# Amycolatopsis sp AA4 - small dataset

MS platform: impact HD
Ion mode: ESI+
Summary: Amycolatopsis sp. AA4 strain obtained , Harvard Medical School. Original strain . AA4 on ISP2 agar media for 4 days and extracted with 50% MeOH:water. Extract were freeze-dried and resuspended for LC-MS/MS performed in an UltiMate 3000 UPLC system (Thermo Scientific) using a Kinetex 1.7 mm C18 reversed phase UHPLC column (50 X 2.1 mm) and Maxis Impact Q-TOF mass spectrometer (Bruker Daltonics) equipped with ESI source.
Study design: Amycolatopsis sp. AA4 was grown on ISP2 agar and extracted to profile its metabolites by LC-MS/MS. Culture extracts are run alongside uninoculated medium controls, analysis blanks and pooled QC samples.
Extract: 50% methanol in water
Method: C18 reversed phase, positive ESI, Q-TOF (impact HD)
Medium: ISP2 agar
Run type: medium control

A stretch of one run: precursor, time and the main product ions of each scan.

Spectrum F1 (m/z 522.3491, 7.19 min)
84.9992:52 97.0011:27 127.0139:44 145.0265:100 146.0298:19 162.8854:18 163.0380:49 164.9110:20 177.9874:18 203.0335:16 213.9919:17 277.1279:15 365.0925:71 365.1526:15

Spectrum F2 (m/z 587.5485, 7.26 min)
89.0320:1 137.0706:1 203.0306:1 247.1901:1 365.0967:5 527.1549:15 528.1614:4 585.4826:2 585.7249:2 587.5469:100

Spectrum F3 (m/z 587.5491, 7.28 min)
133.0615:1 154.0251:1 184.9577:2 225.0204:1 288.0886:1 291.2175:1 347.0862:1 365.0974:8 527.1539:14 528.1599:2 584.2938:1 585.3950:2 585.5517:1 587.5468:100

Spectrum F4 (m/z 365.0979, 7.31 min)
91.0240:5 203.0357:17 347.0867:4 365.0956:100

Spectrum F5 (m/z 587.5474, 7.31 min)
133.0607:1 176.0460:1 184.9598:2 215.1666:1 218.0653:1 347.0848:1 365.0954:5 366.1044:1 527.1547:10 528.1555:1 585.2690:1 585.3859:1 585.4784:1 587.5479:100

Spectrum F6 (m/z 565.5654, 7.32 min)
281.2827:24 282.2665:92 283.2703:21 284.2759:3 299.2924:27 300.2994:6 309.3139:16 310.3001:100 311.3031:24 312.3064:3 327.3281:25 365.0956:8 565.5663:7

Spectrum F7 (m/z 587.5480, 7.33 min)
82.9186:1 124.0200:1 140.0455:1 203.0349:1 204.0407:1 247.1885:1 365.0983:4 366.1069:1 377.1825:1 527.1574:10 528.1573:2 529.1596:1 585.4587:1 587.5475:100

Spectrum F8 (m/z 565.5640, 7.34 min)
145.0255:2 281.2827:20 282.2666:100 283.2703:23 284.2792:2 299.2942:32 300.3010:6 309.3160:17 310.3000:89 311.3029:24 327.3264:26 328.3287:6 365.0973:5 565.5654:8

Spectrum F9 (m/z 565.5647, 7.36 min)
281.2828:18 282.2671:94 283.2694:20 284.2763:3 299.2935:23 300.2971:6 309.3146:20 310.2997:100 311.3026:22 312.3041:2 327.3267:20 328.3323:7 365.0971:3 565.5643:6

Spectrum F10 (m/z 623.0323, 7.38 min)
282.2699:8 331.9478:7 351.9530:10 353.9475:8 365.0987:16 393.9656:21 413.9690:16 415.9651:8 455.9810:15 475.9897:19 477.9810:25 540.0029:88 558.0140:26 623.0327:100

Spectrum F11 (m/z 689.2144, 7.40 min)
122.0698:5 124.0593:8 203.0339:6 310.3019:9 327.3293:5 347.0858:8 365.0956:18 509.1454:5 527.1555:22 528.1616:8 565.5588:6 685.4279:5 686.4326:11 689.2100:100

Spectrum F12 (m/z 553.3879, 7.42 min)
140.0455:4 169.0681:5 184.9596:4 203.0371:15 253.1279:4 263.1808:7 313.1706:100 314.1740:15 315.1628:7 365.1006:15 550.6256:43 551.3536:40 551.6288:26 553.3853:46

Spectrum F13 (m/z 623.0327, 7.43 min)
282.2694:9 310.2994:8 331.9495:7 352.9368:7 365.0935:12 393.9648:20 413.9714:11 415.9685:8 455.9881:7 475.9900:18 477.9828:41 540.0033:97 558.0129:22 623.0311:100

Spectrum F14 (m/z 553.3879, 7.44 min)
193.0656:5 197.0588:7 203.0362:9 204.0405:8 213.9861:9 263.1927:6 313.1719:100 314.1713:21 315.1663:5 365.0981:29 550.6257:75 551.3550:37 551.6263:26 553.3867:63

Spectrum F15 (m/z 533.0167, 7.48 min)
72.9987:3 109.0416:3 173.9958:3 184.9561:3 192.0043:5 192.9893:5 203.0358:11 282.2692:4 347.0853:3 365.0965:100 366.0978:12 367.1033:4 530.4601:3 531.3840:11

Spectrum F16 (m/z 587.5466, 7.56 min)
89.0308:2 140.0439:3 147.0599:3 193.0329:2 347.0839:3 365.0937:13 527.1541:33 528.1569:7 585.5761:2 587.5483:100

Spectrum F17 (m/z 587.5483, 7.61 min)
176.0473:5 203.0347:3 247.1868:2 275.7903:2 291.2266:2 347.0766:3 365.0977:16 366.0999:3 527.1588:39 528.1550:9 585.4715:4 587.5467:100

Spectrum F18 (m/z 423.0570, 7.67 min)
115.0466:5 140.0442:8 142.9237:5 179.0784:5 184.9595:9 203.0389:6 267.0303:11 365.0962:100 366.1019:7 421.2000:7

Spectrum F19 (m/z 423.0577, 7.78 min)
176.9961:6 184.9567:16 221.0410:6 237.0946:9 365.0956:100 366.1001:24 420.2705:7 421.2131:9

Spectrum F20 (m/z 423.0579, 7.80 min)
80.9161:7 134.9802:7 181.0682:5 184.9596:7 193.0664:6 203.0347:11 213.9891:7 260.0154:5 365.0980:100 366.0993:22 421.2055:11

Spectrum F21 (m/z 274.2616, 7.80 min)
106.0594:5 230.1232:9 230.2297:8 256.2506:22 274.2600:100

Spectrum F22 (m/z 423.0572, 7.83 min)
82.9141:6 164.9930:7 173.9960:9 176.0530:6 184.9625:17 203.0330:5 242.1235:6 267.0334:10 365.0985:100 366.0969:16 420.2711:10 421.1996:12

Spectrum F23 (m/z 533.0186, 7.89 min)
140.0501:3 184.9587:6 192.0057:23 192.9944:3 203.0350:7 213.9890:5 282.2668:7 289.1679:3 347.0805:4 365.0974:100 366.0984:20 530.3856:3 531.3799:14 531.4730:4

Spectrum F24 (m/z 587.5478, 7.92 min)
133.0630:4 176.0102:3 184.9566:5 195.0758:3 203.0313:4 213.9870:5 267.0270:8 326.9168:3 365.0953:25 366.0983:6 527.1562:88 528.1593:18 529.1590:6 587.5477:100

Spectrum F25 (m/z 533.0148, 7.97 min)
148.0104:3 176.0449:6 184.9608:4 188.9935:4 192.0075:14 203.0341:8 282.2620:7 353.2516:5 365.0980:100 366.1013:17 367.0919:4 530.4075:4 531.3816:30 531.4837:89

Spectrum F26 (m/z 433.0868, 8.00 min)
123.0558:6 140.0450:10 184.9607:6 185.0240:6 199.9715:6 203.0351:11 213.9813:6 267.0316:53 268.0388:8 365.0980:100 366.0952:13 367.1017:6 430.3189:12 431.2342:7

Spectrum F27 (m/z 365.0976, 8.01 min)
203.0367:14 213.9900:8 310.1556:5 363.1664:5 365.0960:100

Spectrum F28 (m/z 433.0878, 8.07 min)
176.0431:7 176.9976:8 184.9590:13 192.9949:5 203.0365:7 227.0352:5 254.0650:5 267.0314:41 293.1407:5 365.0976:100 366.1027:16 429.3366:6 430.3073:6 431.1771:6

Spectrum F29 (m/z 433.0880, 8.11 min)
137.0363:5 164.9906:7 176.0466:6 176.9963:5 179.0065:6 184.9610:7 203.0316:6 213.9837:7 267.0315:47 309.0427:5 365.0958:100 366.1011:18 430.3164:17

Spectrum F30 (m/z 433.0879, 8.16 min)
104.9650:10 155.0866:5 184.9615:9 203.0340:9 254.9678:6 267.0311:36 268.0449:10 365.0957:100 366.1021:9 367.1046:5 430.3181:12 431.3478:6

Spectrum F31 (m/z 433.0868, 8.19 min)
80.9165:5 146.9766:6 184.9612:16 192.9861:5 203.0360:16 213.9910:9 265.0916:5 267.0327:44 268.0322:6 365.0954:100 366.0987:8 430.3102:11 431.2270:7 431.2583:11

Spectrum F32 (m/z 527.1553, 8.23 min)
140.0435:3 161.1102:2 164.0078:2 176.0460:3 184.9615:8 203.0376:3 347.0861:8 365.0975:22 366.0363:2 366.1007:4 367.1024:2 509.1467:4 525.2978:3 527.1547:100

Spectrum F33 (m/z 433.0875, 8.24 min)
104.9655:6 146.9810:5 164.9094:6 176.9933:8 184.9616:19 191.0074:7 192.9886:5 203.0333:15 213.9881:10 267.0313:59 268.0381:6 365.0964:100 366.0999:22 430.3182:7

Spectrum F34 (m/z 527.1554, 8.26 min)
123.0138:2 140.0443:3 156.9647:2 162.0283:2 176.0456:3 177.0046:2 184.9601:11 203.0364:3 213.9880:2 347.0870:12 365.0977:16 366.1048:2 468.1428:2 527.1558:100

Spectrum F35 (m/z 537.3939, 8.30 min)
140.0455:7 176.0449:6 192.0030:14 192.9856:5 203.0347:9 256.2480:6 281.2913:5 282.2647:33 283.2673:14 299.2952:9 365.0991:14 366.1037:9 535.3060:5 537.3943:100

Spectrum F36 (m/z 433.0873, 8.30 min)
118.9828:5 146.9812:9 162.0243:8 184.9596:20 188.9955:7 203.0317:7 207.0088:7 267.0317:43 268.0324:8 365.0962:100 366.1058:7 430.3051:9 431.2567:12 431.3473:11

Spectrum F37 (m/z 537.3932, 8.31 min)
162.0314:5 176.0470:6 184.9601:5 192.0082:9 203.0312:6 213.9920:3 256.2533:6 282.2671:19 283.2666:8 299.2946:7 365.0996:14 366.1065:4 535.3554:6 537.3922:100

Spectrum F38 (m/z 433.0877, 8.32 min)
86.0086:5 104.9633:7 133.9930:5 175.0164:5 176.9947:6 184.9616:20 203.0352:8 267.0308:43 365.0953:100 366.0999:23 430.3173:10

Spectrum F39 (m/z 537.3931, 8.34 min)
140.0444:3 173.9952:2 176.0464:4 184.9618:4 192.0063:3 213.9941:4 256.2477:3 281.2844:2 282.2677:19 365.0973:6 366.0971:2 535.2856:2 535.3233:2 537.3916:100

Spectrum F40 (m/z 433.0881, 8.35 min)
104.9687:5 146.9796:10 176.9908:5 184.9593:16 203.0349:11 207.0063:6 213.9909:7 267.0316:50 268.0341:9 347.0807:6 365.0971:100 366.1039:15 430.3163:10

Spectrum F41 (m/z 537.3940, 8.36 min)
140.0453:3 184.9599:6 192.0065:9 256.2530:3 281.2773:3 282.2669:18 283.2697:4 299.2939:5 311.2852:4 365.0970:7 366.0997:3 367.1044:3 369.2018:3 537.3933:100

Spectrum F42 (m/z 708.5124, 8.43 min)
184.9606:14 365.0972:80 439.2040:14 495.2632:75 496.2641:47 551.3260:98 552.3297:44 553.3314:12 607.3898:100 608.3962:48 609.3976:9 663.4565:84 664.4561:53 665.4622:15

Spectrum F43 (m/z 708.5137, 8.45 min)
365.0996:52 439.2014:13 495.2630:73 496.2705:31 551.3264:100 552.3295:48 553.3282:6 607.3911:90 608.3950:43 609.3940:8 663.4545:73 664.4592:43 665.4642:7 705.5084:8

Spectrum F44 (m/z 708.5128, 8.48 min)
176.0457:7 365.0978:27 439.1964:16 495.2631:86 496.2633:26 527.1552:6 551.3250:95 552.3292:43 553.3325:12 607.3882:100 608.3948:43 609.3931:12 663.4544:83 664.4582:35

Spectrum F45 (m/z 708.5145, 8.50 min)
365.0953:19 439.1965:13 440.2024:4 495.2620:79 496.2648:27 551.3276:92 552.3306:39 553.3351:9 607.3900:100 608.3950:40 609.3936:8 663.4527:64 664.4587:38 665.4601:11

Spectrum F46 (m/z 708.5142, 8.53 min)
365.0960:18 439.2002:16 440.2045:7 495.2617:100 496.2669:37 497.2703:8 551.3276:96 552.3296:45 607.3913:96 608.3934:44 609.3982:10 663.4559:79 664.4584:41 665.4601:8

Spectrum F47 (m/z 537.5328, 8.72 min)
281.2820:19 282.2665:100 283.2701:21 284.2741:3 299.2938:19 300.2975:3 537.5309:3

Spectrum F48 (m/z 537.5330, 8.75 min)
281.2827:16 282.2669:100 283.2696:20 284.2736:2 299.2946:18 300.2964:3

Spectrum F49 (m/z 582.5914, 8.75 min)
176.0469:6 184.9619:7 281.2835:26 282.2664:100 283.2702:15 299.2930:44 300.2946:5 310.2971:2 365.0989:6 527.1574:26 528.1602:4 537.5308:15 538.5394:5 579.3560:2

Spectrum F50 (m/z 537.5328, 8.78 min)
176.0443:3 184.9572:3 192.9886:5 213.9888:3 281.2824:16 282.2667:100 283.2696:23 284.2740:2 299.2936:21 300.2989:6 365.0963:4 537.5326:3

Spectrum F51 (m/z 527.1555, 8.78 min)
160.0155:2 164.0087:2 179.0088:2 184.9594:13 188.0094:2 203.0364:2 213.9889:4 341.2020:2 347.0889:7 365.0974:12 366.0995:2 525.2752:2 525.3287:2 527.1563:100

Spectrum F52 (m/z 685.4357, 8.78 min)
127.1213:3 133.0642:4 140.0443:4 163.1274:4 175.0170:3 176.0451:5 184.9624:8 267.0300:7 365.0954:11 527.1554:12 528.1553:4 683.4331:39 683.6449:5 685.4360:100

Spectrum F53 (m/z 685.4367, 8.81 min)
134.9792:4 140.0445:8 148.9924:4 176.0447:8 184.9594:9 213.9884:4 267.0296:4 341.1886:4 365.0956:14 527.1503:8 683.3551:4 683.4372:50 683.6211:5 685.4382:100

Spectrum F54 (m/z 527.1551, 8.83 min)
140.0444:2 164.9096:2 164.9907:2 176.0074:2 176.0475:2 179.0095:3 184.9601:8 185.0212:2 203.0315:3 267.0352:2 347.0867:11 365.0944:16 509.1415:3 527.1553:100

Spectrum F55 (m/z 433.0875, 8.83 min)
90.9467:5 104.9660:8 140.0456:4 164.9907:7 176.0432:5 184.9615:13 203.0370:5 267.0304:41 268.0318:4 347.0789:5 365.0966:100 366.0998:8 367.0983:5 430.3175:5

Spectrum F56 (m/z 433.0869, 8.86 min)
90.9465:4 104.9659:7 162.0300:8 173.9981:5 176.9922:5 184.9612:14 188.9935:5 203.0336:5 213.9881:4 267.0303:48 365.0956:100 366.1054:8 367.1015:5 430.3150:7

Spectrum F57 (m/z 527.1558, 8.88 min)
140.0444:4 176.0464:4 184.8719:2 184.9604:12 197.0612:2 203.0328:3 346.9546:2 347.0875:9 348.0914:2 365.0979:21 367.1028:2 509.1461:3 525.2979:2 527.1548:100

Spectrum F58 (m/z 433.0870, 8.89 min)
90.9475:5 104.9652:8 158.9414:4 176.9957:6 184.9603:11 188.9939:5 203.0337:15 267.0321:39 365.0961:100 366.1015:9 367.1019:6 375.9963:5 430.3179:5 431.3526:5

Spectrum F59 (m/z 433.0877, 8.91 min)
90.9480:4 104.9642:8 140.0447:4 146.9799:7 162.0287:5 176.0436:4 176.9937:10 184.9613:13 194.0045:4 266.9695:5 267.0313:65 365.0964:100 366.1003:18 367.1030:5

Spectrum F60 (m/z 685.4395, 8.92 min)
123.0161:4 133.9964:4 140.0479:4 184.9609:13 207.0045:4 213.9859:5 267.0307:5 347.0854:3 365.0931:6 527.1564:8 559.5174:4 683.4377:49 683.6340:6 685.4354:100

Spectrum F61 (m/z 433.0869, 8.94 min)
104.9647:10 146.9809:7 158.9861:4 160.0146:4 184.9608:15 225.0148:5 267.0297:57 268.0388:6 365.0958:100 366.1019:16 367.1049:4 430.3199:5 431.2209:4 431.2949:4

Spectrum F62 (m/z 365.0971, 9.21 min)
90.9484:14 135.0071:4 152.0331:15 158.9413:8 174.0181:4 184.8693:12 203.0344:15 213.9869:4 347.0875:7 365.0968:100

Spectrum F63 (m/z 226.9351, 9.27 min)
69.0380:5 83.0552:7 90.9482:20 96.9117:7 114.1038:6 128.1194:15 148.0624:10 158.9440:7 172.0677:7 173.0801:5 184.1853:100 185.1897:13 188.0954:5 212.0914:7

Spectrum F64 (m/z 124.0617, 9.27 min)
83.0298:31 106.0401:5 107.0349:10 122.0657:6 124.0618:100

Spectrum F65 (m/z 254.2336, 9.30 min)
72.0483:4 83.0552:8 90.0129:4 95.0577:9 97.0722:7 100.0842:6 128.1183:8 142.1350:6 172.0713:4 212.2197:100 213.2217:11 254.2375:16

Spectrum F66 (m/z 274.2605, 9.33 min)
84.0504:4 88.0472:11 93.0458:4 102.0674:5 106.0597:12 134.9800:4 212.2188:6 230.2286:6 254.2327:8 256.2483:30 257.2516:5 274.2595:100

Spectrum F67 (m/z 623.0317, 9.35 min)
289.9297:5 331.9430:10 351.9518:7 393.9624:11 413.9680:11 415.9711:9 455.9822:14 457.9781:5 475.9872:12 477.9847:26 540.0045:67 541.0029:6 558.0153:24 623.0317:100

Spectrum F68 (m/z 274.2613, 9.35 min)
88.0481:8 106.0602:12 175.1066:6 212.2173:5 256.2501:18 257.2510:6 274.2602:100

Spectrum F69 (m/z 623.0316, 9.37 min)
331.9455:13 351.9516:12 353.9442:9 393.9633:20 413.9696:14 415.9679:13 455.9836:16 457.9771:8 475.9903:21 477.9866:39 540.0039:99 541.0049:11 558.0154:34 623.0322:100

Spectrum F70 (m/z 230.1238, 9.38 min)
83.0298:4 100.9288:6 101.9376:5 107.0341:26 118.9422:31 119.9483:6 120.9402:6 124.0619:67 129.9472:5 148.0650:24 149.0613:12 163.9434:5 189.0942:8 230.1246:100

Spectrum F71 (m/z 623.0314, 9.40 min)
289.9298:5 331.9444:11 351.9520:6 393.9651:18 413.9681:13 415.9640:9 455.9823:17 457.9786:7 475.9880:21 477.9860:30 540.0039:74 541.0053:9 558.0147:23 623.0309:100

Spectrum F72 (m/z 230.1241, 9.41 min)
107.0340:30 118.9438:21 119.9493:17 120.9397:8 124.0612:65 125.0642:6 128.9395:12 129.9459:8 148.0632:21 149.0586:18 158.0671:6 185.1076:5 189.0977:13 230.1247:100

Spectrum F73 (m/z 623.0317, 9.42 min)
287.9349:5 289.9329:6 331.9440:11 351.9520:10 393.9625:21 413.9675:10 415.9653:14 455.9836:14 475.9901:20 477.9844:31 540.0031:96 541.0058:9 558.0139:32 623.0314:100

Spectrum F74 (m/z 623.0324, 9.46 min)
289.9328:4 331.9439:6 351.9509:4 393.9628:15 413.9719:9 415.9657:8 455.9811:12 457.9787:4 475.9891:12 477.9861:23 540.0030:75 541.0071:8 558.0139:26 623.0308:100

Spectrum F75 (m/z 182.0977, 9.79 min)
91.0265:9 93.0394:5 97.9413:100 100.9040:7 103.0274:7 113.9374:31 115.9532:7 118.9153:9 128.9116:7 131.9533:8 136.9308:6 141.9346:15 159.9467:10 162.0719:5

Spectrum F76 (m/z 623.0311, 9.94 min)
289.9322:7 331.9438:8 351.9521:8 393.9642:17 413.9708:13 415.9646:13 455.9825:16 457.9771:6 475.9883:18 477.9869:30 540.0034:84 541.0035:8 558.0140:27 623.0328:100

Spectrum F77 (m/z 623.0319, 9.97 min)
289.9309:7 331.9437:10 351.9520:6 393.9629:16 413.9698:14 415.9672:13 455.9823:17 457.9769:5 475.9890:17 477.9851:37 540.0037:87 541.0068:10 558.0155:27 623.0310:100

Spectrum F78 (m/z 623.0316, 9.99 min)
289.9292:6 290.9150:6 331.9437:9 351.9519:8 393.9648:19 413.9688:14 415.9660:16 455.9822:17 475.9894:19 477.9852:38 540.0040:89 541.0039:12 558.0151:27 623.0319:100
